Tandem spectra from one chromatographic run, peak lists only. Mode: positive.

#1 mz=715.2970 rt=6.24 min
184.0743 100
437.3604 22
445.2069 44
715.3065 28

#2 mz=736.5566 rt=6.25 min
264.2704 1
294.2827 2
346.0197 1
440.2685 1
469.8052 2
516.5145 7
517.5152 1
534.5267 7
535.5258 1
579.5469 1
666.4583 1
696.4587 2
696.4794 1
707.0278 7
707.5356 5
734.2172 1
736.5621 100

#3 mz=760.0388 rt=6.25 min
184.0720 4
253.2514 1
327.2880 1
445.2010 1
445.2124 2
516.5208 1
552.5327 1
579.5344 78
580.5432 11
581.4118 3
581.8957 1
590.3973 1
628.2867 1
696.4359 1
715.4532 1
715.4877 1
716.4506 2
716.5179 8
717.0293 4
760.0373 100

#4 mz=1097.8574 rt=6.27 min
556.5109 4
680.4953 12
681.4875 3
739.5674 100
740.5728 15
1097.8628 41

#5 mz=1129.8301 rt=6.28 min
184.0748 7
556.5277 1
680.4908 2
680.5076 5
680.5320 1
681.5062 1
717.5383 1
717.5925 30
718.5716 5
718.6013 15
719.5690 2
719.6008 7
739.5723 42
740.5544 5
740.5722 1
740.6010 2
740.6112 2
741.5745 1
741.6063 1
773.5361 1
961.5201 1
1069.6285 1
1113.6875 1
1129.8165 100

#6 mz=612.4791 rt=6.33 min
59.0532 2
149.0927 3
161.1038 2
167.0363 4
169.0556 2
169.0813 2
177.0901 3
179.1055 2
183.1379 4
205.0852 3
207.0945 2
223.0874 2
223.0997 9
225.1081 9
233.0765 7
251.0891 25
269.1012 34
287.1197 2
443.1836 3
444.1795 3
477.3965 24
499.2336 2
500.2368 8
500.2627 1
521.3707 7
521.3930 2
539.3992 55
539.4333 3
549.4758 3
556.3054 12
556.4172 2
577.4418 9
577.4604 2
595.4315 4
595.4453 4
612.4834 100

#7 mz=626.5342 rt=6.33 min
113.0966 1
121.1005 2
141.1287 2
145.1017 2
147.1169 2
157.0820 1
157.1137 3
165.1279 2
197.1536 3
199.1304 2
217.1377 3
217.1513 2
241.1949 4
277.1935 2
277.2139 29
291.2350 5
295.2253 47
309.2414 50
311.2569 1
313.2746 4
327.2536 30
327.2785 2
348.3347 2
591.4942 24
591.5245 2
609.5104 100
626.5353 57

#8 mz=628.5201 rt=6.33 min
95.0918 2
155.1131 4
278.2143 5
281.2440 1
295.2261 4
296.2278 2
296.2479 4
310.2387 7
313.2696 8
327.2376 7
327.2650 3
341.3211 7
355.2221 5
355.2500 30
355.2722 4
355.2918 4
383.2842 2
411.3426 5
439.3441 5
439.3789 15
467.3595 8
467.3777 29
499.2112 3
499.2306 12
499.2607 11
555.2986 24
555.3257 6
575.4916 3
575.5203 5
593.5078 6
593.5291 7
611.3644 100
611.4492 3
611.5089 23
611.5322 5
628.5145 86

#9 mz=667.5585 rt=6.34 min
59.0632 10
88.1123 3
88.1199 1
89.1151 1
650.4692 1
650.5250 4
667.5569 100

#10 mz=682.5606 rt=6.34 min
88.1156 36
171.1048 36
441.2025 19
449.4871 13
459.4402 33
477.4596 13
496.2846 14
553.3319 65
619.5654 80
629.5319 23
629.5538 39
647.5298 23
647.5406 16
647.5729 100
647.5890 23
665.4227 16
665.4510 36
665.4722 16
665.4991 16
665.5552 48
680.4061 8
682.5515 39

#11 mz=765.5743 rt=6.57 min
579.5317 11
580.5372 100

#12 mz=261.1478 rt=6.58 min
98.9757 100
99.0169 4
99.9784 3
99.9843 14
135.0832 5
140.0010 25
140.9669 9
141.0057 20
142.0364 18
158.9948 11
159.0314 13
160.0055 6
160.0308 9
178.0638 4
178.0968 2
186.1321 6
201.0261 7
201.0506 8
201.0702 2
220.0623 4
220.0916 9
243.1224 7

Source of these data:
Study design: Untargeted lipidomics compares hepatic lipid profiles of wild type and knockout mice fed a high fat diet for 10 weeks. Each sample pooled liver tissue from three mice of the same group.
Sample: method: QTOF positive mode; material: lipid standards; run type: standard
Study: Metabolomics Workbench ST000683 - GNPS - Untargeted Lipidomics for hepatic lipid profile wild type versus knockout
